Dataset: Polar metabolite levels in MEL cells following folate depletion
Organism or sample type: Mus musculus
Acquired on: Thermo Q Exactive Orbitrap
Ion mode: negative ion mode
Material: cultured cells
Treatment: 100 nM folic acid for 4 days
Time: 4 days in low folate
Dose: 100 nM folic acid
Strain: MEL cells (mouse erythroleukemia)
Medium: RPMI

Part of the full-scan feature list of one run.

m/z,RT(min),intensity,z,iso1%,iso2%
505.032,10.55,4.6e4,-,-,-
114.937,10.55,4.5e4,-,-,-
296.065,10.55,4.3e4,-,-,-
498.105,10.55,3.8e4,-,-,-
321.047,10.59,3.0e5,-,-,-
83.014,10.59,2.8e5,-,-,-
419.069,10.59,2.8e5,-,-,-
75.009,10.59,2.7e5,-,-,-
247.031,10.59,2.6e5,-,-,-
142.999,10.59,2.0e5,-,-,-
130.999,10.59,1.7e5,-,-,-
175.018,10.59,1.6e5,-,-,-
405.030,10.59,1.4e5,-,-,-
208.047,10.59,1.1e5,-,-,-
124.041,10.59,9.5e4,-,-,-
172.971,10.59,9.1e4,-,-,-
122.025,10.59,8.3e4,-,-,-
407.099,10.59,6.9e4,-,-,-
140.966,10.59,6.4e4,-,-,-
166.997,10.59,4.5e4,-,-,-
140.036,10.59,3.8e4,-,-,-
111.028,10.59,3.5e4,-,-,-
502.981,10.59,3.4e4,-,-,-
129.068,10.59,3.3e4,-,-,-
468.961,10.59,3.3e4,-,-,-
128.971,10.59,2.5e4,-,-,-
337.042,10.63,2.1e5,-,-,-
213.002,10.63,2.0e5,-,-,-
140.012,10.63,1.8e5,-,-,-
191.030,10.63,1.8e5,-,-,-
390.983,10.63,1.7e5,-,-,-
423.041,10.63,1.3e5,-,-,-
380.048,10.63,1.1e5,-,-,-
335.027,10.63,7.2e4,-,-,-
91.022,10.63,5.3e4,-,-,-
190.949,10.63,5.1e4,-,-,-
120.973,10.63,4.1e4,-,-,-
163.025,10.66,2.5e5,-,-,-
201.052,10.66,1.6e5,-,-,-
372.972,10.66,1.2e5,-,-,-
